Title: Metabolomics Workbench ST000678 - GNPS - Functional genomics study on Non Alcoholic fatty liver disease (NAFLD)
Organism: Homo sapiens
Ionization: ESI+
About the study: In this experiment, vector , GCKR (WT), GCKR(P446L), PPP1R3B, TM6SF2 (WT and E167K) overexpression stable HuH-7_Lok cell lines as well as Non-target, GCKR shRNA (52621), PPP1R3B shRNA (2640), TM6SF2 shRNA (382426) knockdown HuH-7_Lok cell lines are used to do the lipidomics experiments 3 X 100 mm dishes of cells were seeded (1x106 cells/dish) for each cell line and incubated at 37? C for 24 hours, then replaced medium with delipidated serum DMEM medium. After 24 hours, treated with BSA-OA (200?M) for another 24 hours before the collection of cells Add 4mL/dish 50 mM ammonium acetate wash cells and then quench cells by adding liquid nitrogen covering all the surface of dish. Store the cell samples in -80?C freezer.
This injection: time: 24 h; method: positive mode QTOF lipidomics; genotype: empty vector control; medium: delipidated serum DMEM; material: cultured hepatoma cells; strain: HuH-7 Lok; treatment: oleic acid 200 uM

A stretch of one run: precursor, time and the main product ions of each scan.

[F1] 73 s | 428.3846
Main peaks (above 15% of base peak): 59.062 428.388
Other peaks (below 15%): 88.112 133.066 249.111 316.191 393.333 411.179 411.304 411.331

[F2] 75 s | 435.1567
Main peaks (above 15% of base peak): 59.061 119.082 119.093 235.161 374.934 377.120 394.227 417.310 418.224 418.339

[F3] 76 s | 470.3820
Main peaks (above 15% of base peak): 88.112 417.341 470.382
Other peaks (below 15%): 102.125 113.056 247.129 285.176 435.231 453.231 453.366

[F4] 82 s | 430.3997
Main peaks (above 15% of base peak): 59.060 430.397
Other peaks (below 15%): 88.116 297.297 311.297 349.293 394.312 395.304 413.203 428.885

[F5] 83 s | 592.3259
Main peaks (above 15% of base peak): 547.261 575.401 592.325
Other peaks (below 15%): 119.086 133.064 177.114 279.120 314.344 413.193 449.251

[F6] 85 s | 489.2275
Main peaks (above 15% of base peak): 105.069 472.276 489.227
Other peaks (below 15%): 59.063 119.087 120.088 392.349 416.213 429.262 472.342

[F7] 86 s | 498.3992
Main peaks (above 15% of base peak): 481.378 498.399
Other peaks (below 15%): 89.060 133.084 177.112 184.073 185.074 186.080 327.202 372.970

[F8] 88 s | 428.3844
Main peaks (above 15% of base peak): 59.063 267.163 327.182 428.385
Other peaks (below 15%): 308.190 368.214 387.213 387.248 392.309 411.211

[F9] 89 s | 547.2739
Main peaks (above 15% of base peak): 184.074 530.378 547.274
Other peaks (below 15%): 119.086 133.085 185.076 292.238 335.253 383.141 404.235

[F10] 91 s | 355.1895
Main peaks (above 15% of base peak): 59.062 119.084 159.115 221.120 273.180 338.234
Other peaks (below 15%): 102.091 166.082 185.099 279.156

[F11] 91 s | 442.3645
Main peaks (above 15% of base peak): 442.365
Other peaks (below 15%): 59.063 88.112 159.112 327.298 389.342 397.202 407.238 407.346 425.340

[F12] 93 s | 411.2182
Main peaks (above 15% of base peak): 59.062 149.098 394.317 394.332 411.219
Other peaks (below 15%): 133.062 307.176 349.205 351.162 394.294

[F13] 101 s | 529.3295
Main peaks (above 15% of base peak): 529.328
Other peaks (below 15%): 59.062 251.128 293.175 388.301 408.273 469.133 469.235 470.299 512.226

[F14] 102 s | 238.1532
Main peaks (above 15% of base peak): 84.084 154.094 155.080 165.091 196.139 221.153 238.153
Other peaks (below 15%): 57.074 112.054 221.134

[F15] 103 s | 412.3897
Main peaks (above 15% of base peak): 59.063 293.182 352.224 412.388
Other peaks (below 15%): 87.086 100.105 102.125 223.147 294.190 395.313

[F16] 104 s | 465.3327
Main peaks (above 15% of base peak): 59.062 465.336
Other peaks (below 15%): 102.131 235.148 300.186 301.129 315.148 325.224 448.127 448.161

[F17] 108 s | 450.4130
Main peaks (above 15% of base peak): 88.112 307.114 369.314 397.330 415.342 433.262
Other peaks (below 15%): 59.063 133.080 283.163 433.203

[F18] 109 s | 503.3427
Main peaks (above 15% of base peak): 122.072 382.280 503.341
Other peaks (below 15%): 59.061 360.215 406.367 444.258 459.258 460.247 486.348

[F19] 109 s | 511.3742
Main peaks (above 15% of base peak): 184.073 185.077
Other peaks (below 15%): 86.096 104.106 124.999 328.294 493.347 509.727

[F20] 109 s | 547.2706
Main peaks (above 15% of base peak): 119.085 133.065 184.077 279.116 413.199 467.418 487.234 530.364 547.264
Other peaks (below 15%): 529.362

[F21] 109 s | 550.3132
Main peaks (above 15% of base peak): 119.085 184.074 237.164 272.258 413.198 533.283 533.308
Other peaks (below 15%): 125.003 135.078 309.126

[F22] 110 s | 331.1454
Main peaks (above 15% of base peak): 220.124 235.147 331.146
Other peaks (below 15%): 91.056 149.021 150.026 205.103 206.091 313.134 314.149

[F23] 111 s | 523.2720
Main peaks (above 15% of base peak): 59.062 184.072 505.347 523.272
Other peaks (below 15%): 104.107 105.111 185.075 339.288 340.287 521.720

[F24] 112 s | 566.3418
Main peaks (above 15% of base peak): 102.127 339.295 549.266 549.352 566.347
Other peaks (below 15%): 119.089 325.131 427.340 428.340 549.290

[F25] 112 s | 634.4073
Main peaks (above 15% of base peak): 184.071 554.462 617.425
Other peaks (below 15%): 88.114 272.250 291.234 529.372 532.342 537.437 617.342

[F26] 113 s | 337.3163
Main peaks (above 15% of base peak): 59.063 151.096 152.101 320.297
Other peaks (below 15%): 89.060 95.088 133.086 279.093 302.296 319.287

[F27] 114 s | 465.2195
Main peaks (above 15% of base peak): 59.062 220.124 235.148 237.161 331.146 465.220
Other peaks (below 15%): 119.087 197.071 281.107 313.130

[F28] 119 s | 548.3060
Main peaks (above 15% of base peak): 531.273 548.308
Other peaks (below 15%): 104.107 119.085 133.063 184.073 263.128 397.202 489.239 530.361

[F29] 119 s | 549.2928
Main peaks (above 15% of base peak): 119.086 532.282
Other peaks (below 15%): 120.088 184.073 263.130 264.130 398.199 437.193 490.237 531.362

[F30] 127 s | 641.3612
Main peaks (above 15% of base peak): 111.092 641.358
Other peaks (below 15%): 59.063 153.136 531.263 565.492 581.185 581.213 581.281 597.137

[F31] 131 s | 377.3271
Main peaks (above 15% of base peak): 89.062 133.088 195.121 256.963 295.199 321.031 377.329
Other peaks (below 15%): 147.018 177.112 261.035

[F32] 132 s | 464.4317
Main peaks (above 15% of base peak): 88.113 464.428
Other peaks (below 15%): 171.140 224.071 282.054 292.302 303.231 321.253 447.234 447.319

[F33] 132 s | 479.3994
Main peaks (above 15% of base peak): 479.401
Other peaks (below 15%): 59.063 102.128 267.994 351.221 377.224 378.193 419.169 444.278 477.849

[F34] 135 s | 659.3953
Main peaks (above 15% of base peak): 129.101 659.387
Other peaks (below 15%): 87.055 129.142 476.374 558.436 599.222 599.399 618.477 642.383

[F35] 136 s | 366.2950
Main peaks (above 15% of base peak): 88.113 366.296
Other peaks (below 15%): 88.078 222.120 223.107 279.096 306.308 321.306 325.203 331.272

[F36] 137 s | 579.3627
Main peaks (above 15% of base peak): 301.140 301.212 579.362
Other peaks (below 15%): 300.295 301.289 438.326 441.351

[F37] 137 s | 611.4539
Main peaks (above 15% of base peak): 295.195 551.433 611.456
Other peaks (below 15%): 313.203 355.220 355.243 491.119 549.672 553.258 594.379

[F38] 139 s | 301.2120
Main peaks (above 15% of base peak): 271.281 283.283 301.211
Other peaks (below 15%): 255.287

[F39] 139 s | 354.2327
Main peaks (above 15% of base peak): 295.195 337.309
Other peaks (below 15%): 59.064 312.178 319.299 336.217 336.277 336.317 337.217 337.291

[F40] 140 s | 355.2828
Main peaks (above 15% of base peak): 295.194 355.283
Other peaks (below 15%): 263.244 296.199 313.202 338.306

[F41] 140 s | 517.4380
Main peaks (above 15% of base peak): 459.217 517.433
Other peaks (below 15%): 59.064 237.169 239.079 278.159 405.123 457.310 461.184 500.404

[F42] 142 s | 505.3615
Main peaks (above 15% of base peak): 59.062 240.234 445.162 470.368 505.355
Other peaks (below 15%): 137.053 266.166 313.285 401.166

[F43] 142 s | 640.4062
Main peaks (above 15% of base peak): 623.281 640.411
Other peaks (below 15%): 59.064 362.211 511.178 567.203 567.231 567.247 580.299 623.321

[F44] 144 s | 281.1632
Main peaks (above 15% of base peak): 149.023 150.026 151.028 207.090 281.164
Other peaks (below 15%): 57.075 121.027 122.031 205.082 206.087

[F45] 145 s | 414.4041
Main peaks (above 15% of base peak): 59.063 301.141 354.236 356.351 414.398
Other peaks (below 15%): 271.157 295.190 379.290 397.295 397.332

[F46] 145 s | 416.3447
Main peaks (above 15% of base peak): 59.063 88.115 119.085 296.196 398.323 399.341 416.345
Other peaks (below 15%): 295.185 303.145 399.250

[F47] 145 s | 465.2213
Main peaks (above 15% of base peak): 220.125 223.148 235.149 237.166 331.143 345.210 405.241 465.217
Other peaks (below 15%): 225.063 313.138

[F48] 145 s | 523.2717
Main peaks (above 15% of base peak): 523.274
Other peaks (below 15%): 59.063 235.149 321.210 331.160 403.215 463.231 481.234 488.335 506.331

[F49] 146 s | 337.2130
Main peaks (above 15% of base peak): 59.062 337.217
Other peaks (below 15%): 84.078 210.155 236.126 254.110 254.148 279.096 295.142 320.298

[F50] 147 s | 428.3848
Main peaks (above 15% of base peak): 59.062 88.116 311.297 327.222 387.228 393.343 411.175
Other peaks (below 15%): 105.030 327.080 411.155

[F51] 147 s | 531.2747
Main peaks (above 15% of base peak): 119.085 531.271
Other peaks (below 15%): 122.071 133.063 263.127 279.123 307.115 397.200 410.306 411.180

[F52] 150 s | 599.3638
Main peaks (above 15% of base peak): 599.367
Other peaks (below 15%): 217.049 219.174 261.043 311.305 321.209 479.218 539.331 582.234 582.263

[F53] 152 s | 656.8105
Main peaks (above 15% of base peak): 581.239 583.248 637.304 639.311 656.806
Other peaks (below 15%): 525.182 527.185 582.249 640.314 654.332

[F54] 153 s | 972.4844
Main peaks (above 15% of base peak): 581.242 637.303 654.330 972.479
Other peaks (below 15%): 525.179 582.244 635.274 638.309 655.333

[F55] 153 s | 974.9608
Main peaks (above 15% of base peak): 637.304 654.332 659.287 974.961
Other peaks (below 15%): 581.242 638.309 639.313 640.314 660.286 966.443

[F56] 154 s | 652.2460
Main peaks (above 15% of base peak): 184.075 635.290 637.308
Other peaks (below 15%): 321.223 579.227 581.252 637.266 643.312 644.320 645.342

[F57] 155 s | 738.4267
Main peaks (above 15% of base peak): 102.129 637.307 738.417
Other peaks (below 15%): 101.109 102.092 525.179 581.243 659.277 736.053

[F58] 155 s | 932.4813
Main peaks (above 15% of base peak): 637.307 654.331 932.490
Other peaks (below 15%): 279.160 525.184 581.241

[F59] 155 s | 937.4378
Main peaks (above 15% of base peak): 301.141 659.286 937.439
Other peaks (below 15%): 219.173 583.381 584.401 637.311 638.310 654.341

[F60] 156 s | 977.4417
Main peaks (above 15% of base peak): 659.287 977.438
Other peaks (below 15%): 637.289 638.313 639.309 659.785 660.286 938.949

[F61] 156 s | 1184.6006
Main peaks (above 15% of base peak): 531.274 1184.600
Other peaks (below 15%): 119.086 263.127 307.117 397.204 411.179 548.298 637.305 654.330

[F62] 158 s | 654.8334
Main peaks (above 15% of base peak): 525.181 581.243 582.248 637.305 638.311
Other peaks (below 15%): 337.024 393.087 469.117 526.184 654.831

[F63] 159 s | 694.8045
Main peaks (above 15% of base peak): 59.063 579.536 581.243 637.307 656.280 686.290 694.804
Other peaks (below 15%): 525.184 654.336 658.267

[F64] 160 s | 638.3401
Main peaks (above 15% of base peak): 526.184 581.243 582.246
Other peaks (below 15%): 337.024 338.028 393.087 394.090 469.117 470.122 525.181

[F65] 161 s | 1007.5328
Main peaks (above 15% of base peak): 637.306 654.334 724.412 947.512
Other peaks (below 15%): 354.336 369.300 370.305 371.300 581.237 638.312

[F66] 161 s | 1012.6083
Main peaks (above 15% of base peak): 376.318 974.430 1012.618
Other peaks (below 15%): 637.288 637.322 659.289 952.540 982.410 982.453 982.927

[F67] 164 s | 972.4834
Main peaks (above 15% of base peak): 637.306 654.333 972.482
Other peaks (below 15%): 581.243 638.310 655.338

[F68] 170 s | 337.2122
Main peaks (above 15% of base peak): 59.063 337.213
Other peaks (below 15%): 59.088 216.960 254.154 279.088 279.172

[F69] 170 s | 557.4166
Main peaks (above 15% of base peak): 159.077 436.320 540.256 548.895
Other peaks (below 15%): 122.070 160.081 221.129 253.126 436.776 484.198

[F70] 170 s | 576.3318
Main peaks (above 15% of base peak): 119.085 531.269 576.332
Other peaks (below 15%): 133.065 263.125 280.160 281.160 307.119 397.201 411.171

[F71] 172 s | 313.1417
Main peaks (above 15% of base peak): 91.054 149.021 205.085
Other peaks (below 15%): 65.041 121.027 239.065 263.237 271.136 296.190 296.242

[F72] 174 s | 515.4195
Main peaks (above 15% of base peak): 321.209 455.270
Other peaks (below 15%): 59.062 301.142 395.237 395.254 453.211 455.215 455.356 456.268

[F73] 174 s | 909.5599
Main peaks (above 15% of base peak): 553.256 909.550
Other peaks (below 15%): 379.282

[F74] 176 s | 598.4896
Main peaks (above 15% of base peak): 581.457 598.489
Other peaks (below 15%): 59.063 89.061 133.087 371.222 380.254 538.186 539.250 539.273

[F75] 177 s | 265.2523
Main peaks (above 15% of base peak): 149.021 265.250
Other peaks (below 15%): 83.087 95.088 121.030 121.100 145.015 163.145 205.086 205.115

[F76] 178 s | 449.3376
Main peaks (above 15% of base peak): 59.063 449.338
Other peaks (below 15%): 327.881 368.331 385.343 386.336 386.351 389.049 413.320 414.344

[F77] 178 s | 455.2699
Main peaks (above 15% of base peak): 321.211 395.254 455.265
Other peaks (below 15%): 223.097 267.127 339.239 395.126 395.234 414.259 414.279

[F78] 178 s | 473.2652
Main peaks (above 15% of base peak): 88.113 473.264
Other peaks (below 15%): 59.063 88.077

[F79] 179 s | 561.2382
Main peaks (above 15% of base peak): 561.245
Other peaks (below 15%): 88.109 279.123 503.304

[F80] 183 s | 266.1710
Main peaks (above 15% of base peak): 97.067 121.027 149.030 150.024 165.005 182.085 183.113 224.143 231.114 249.177

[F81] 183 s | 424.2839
Main peaks (above 15% of base peak): 237.149 424.285
Other peaks (below 15%): 96.990 239.151 266.149 323.225 407.264 407.326 407.344 422.277

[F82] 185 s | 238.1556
Main peaks (above 15% of base peak): 84.083 196.145 221.159 238.153
Other peaks (below 15%): 137.038 168.106 196.113 203.091 221.124 221.147

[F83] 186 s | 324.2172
Main peaks (above 15% of base peak): 149.023 205.083 279.157 324.216
Other peaks (below 15%): 99.049 205.107 223.112 241.163 265.145 279.088

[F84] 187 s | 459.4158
Main peaks (above 15% of base peak): 59.065 74.096 88.113 301.141 325.178
Other peaks (below 15%): 203.187 259.114 372.358

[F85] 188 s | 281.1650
Main peaks (above 15% of base peak): 149.022 150.026 151.027 207.091 281.166
Other peaks (below 15%): 122.032 123.033 205.085 206.087 239.108

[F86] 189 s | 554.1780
Main peaks (above 15% of base peak): 223.062 266.999 281.051 355.069 371.099 554.185
Other peaks (below 15%): 207.029 297.086 445.115 537.152

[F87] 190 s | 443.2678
Main peaks (above 15% of base peak): 309.208 323.224 383.249 443.269
Other peaks (below 15%): 98.975 184.076 324.226 327.215 341.243 383.285

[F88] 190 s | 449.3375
Main peaks (above 15% of base peak): 59.062 367.280 389.261 449.339
Other peaks (below 15%): 104.993 137.013 307.245 315.226 408.343 414.298

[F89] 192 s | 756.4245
Main peaks (above 15% of base peak): 756.428
Other peaks (below 15%): 59.063 411.237 412.249 538.250 573.404 696.423 696.517 720.497 739.398

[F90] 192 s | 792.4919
Main peaks (above 15% of base peak): 486.353 792.499
Other peaks (below 15%): 184.072 202.086 486.389 732.390 732.466 774.547 775.411 784.060

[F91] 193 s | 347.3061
Main peaks (above 15% of base peak): 85.096 95.088 236.248 253.253 329.297 330.002 330.021
Other peaks (below 15%): 71.086 255.265 287.051

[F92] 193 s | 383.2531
Main peaks (above 15% of base peak): 323.226 383.255
Other peaks (below 15%): 273.259 291.264 301.143 324.230 341.246 365.298 365.315 365.329

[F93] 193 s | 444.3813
Main peaks (above 15% of base peak): 59.062 444.380
Other peaks (below 15%): 185.117 309.210 310.215 323.227 324.230 384.256 384.292 427.383

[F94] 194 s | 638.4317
Main peaks (above 15% of base peak): 638.429
Other peaks (below 15%): 59.062 339.293 526.185 581.238 582.247 603.531 621.303 621.328 621.370

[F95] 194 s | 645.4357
Main peaks (above 15% of base peak): 301.143 367.282
Other peaks (below 15%): 177.092 178.093 301.070 411.279 459.272 460.272 585.395 610.457

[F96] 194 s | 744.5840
Main peaks (above 15% of base peak): 184.072 603.532 629.556 684.504 727.543 727.576
Other peaks (below 15%): 221.139 399.995 438.182 603.492

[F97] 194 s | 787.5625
Main peaks (above 15% of base peak): 443.267 727.546 787.569
Other peaks (below 15%): 309.209 383.252 401.258 503.205 653.498 667.544 727.464

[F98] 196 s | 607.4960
Main peaks (above 15% of base peak): 301.141 323.228 329.243 607.497
Other peaks (below 15%): 328.215 329.339 341.241 566.413

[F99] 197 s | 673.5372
Main peaks (above 15% of base peak): 329.243 367.281 613.501 673.538
Other peaks (below 15%): 315.223 389.260 389.274 400.246 631.476 656.419

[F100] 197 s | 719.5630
Main peaks (above 15% of base peak): 184.073 413.267 659.292
Other peaks (below 15%): 301.140 329.253 392.337 441.310 604.545 659.273 675.477

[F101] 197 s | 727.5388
Main peaks (above 15% of base peak): 323.227 607.496 667.521 727.535
Other peaks (below 15%): 309.213 383.248 443.271 664.427 664.451 668.452

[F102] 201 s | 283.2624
Main peaks (above 15% of base peak): 114.961 154.094 156.096 171.029 209.081 222.993 227.088 247.238 265.256 283.261

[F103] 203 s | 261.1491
Main peaks (above 15% of base peak): 58.066 98.975 99.980 140.004 159.035 159.993 160.018 160.035 201.059

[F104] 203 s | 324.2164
Main peaks (above 15% of base peak): 149.024 279.157 324.219
Other peaks (below 15%): 101.055 181.066 205.082 205.099 279.177 282.177 307.242

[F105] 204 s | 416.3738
Main peaks (above 15% of base peak): 416.368
Other peaks (below 15%): 109.103 175.015 199.166 339.281 381.294 381.321 381.344 399.333 399.348

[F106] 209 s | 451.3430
Main peaks (above 15% of base peak): 59.062 451.342
Other peaks (below 15%): 60.064 60.070 60.078 61.085 184.072 352.399 393.303 433.401

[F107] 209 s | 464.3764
Main peaks (above 15% of base peak): 74.098 423.322 464.371
Other peaks (below 15%): 59.062 88.114 147.064 404.262 429.101 446.393 447.384

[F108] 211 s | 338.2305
Main peaks (above 15% of base peak): 59.063 60.066 60.083 256.264
Other peaks (below 15%): 84.081 149.022 205.086 279.159 280.096 296.195

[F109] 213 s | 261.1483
Main peaks (above 15% of base peak): 98.976 99.978 139.999 141.003 159.031 160.034 201.066 216.126 226.118 261.150

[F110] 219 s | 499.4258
Main peaks (above 15% of base peak): 59.063 499.425
Other peaks (below 15%): 301.140 378.118 381.295 404.019 413.259 439.273 463.273 464.432

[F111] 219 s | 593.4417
Main peaks (above 15% of base peak): 593.442
Other peaks (below 15%): 133.081 177.109 221.137 575.476 576.340 576.370 584.929 584.953 591.501

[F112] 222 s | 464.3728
Main peaks (above 15% of base peak): 74.097 447.286
Other peaks (below 15%): 88.112 149.024 181.024 343.016 423.324 429.374 431.074 447.379

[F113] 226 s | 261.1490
Main peaks (above 15% of base peak): 98.976 160.002 201.073
Other peaks (below 15%): 54.984 99.981 140.005 201.022 201.050 220.067 226.115

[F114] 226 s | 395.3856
Main peaks (above 15% of base peak): 151.031 395.383
Other peaks (below 15%): 59.058 127.084 149.017 151.151 274.938 312.140 336.318 377.124

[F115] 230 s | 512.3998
Main peaks (above 15% of base peak): 177.092 327.196 512.404
Other peaks (below 15%): 89.058 133.063 295.240 327.173 477.422 495.375 495.400

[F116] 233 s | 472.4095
Main peaks (above 15% of base peak): 59.062 413.265 414.270 472.412
Other peaks (below 15%): 102.129 185.079 301.144 315.186 455.285 455.421

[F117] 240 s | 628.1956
Main peaks (above 15% of base peak): 223.063 266.998 281.051 341.018 355.068 371.100 429.089 445.121 628.192
Other peaks (below 15%): 593.161

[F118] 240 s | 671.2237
Main peaks (above 15% of base peak): 280.102 393.295 611.270 654.270 671.223
Other peaks (below 15%): 59.062 281.118 413.260 654.295 654.384
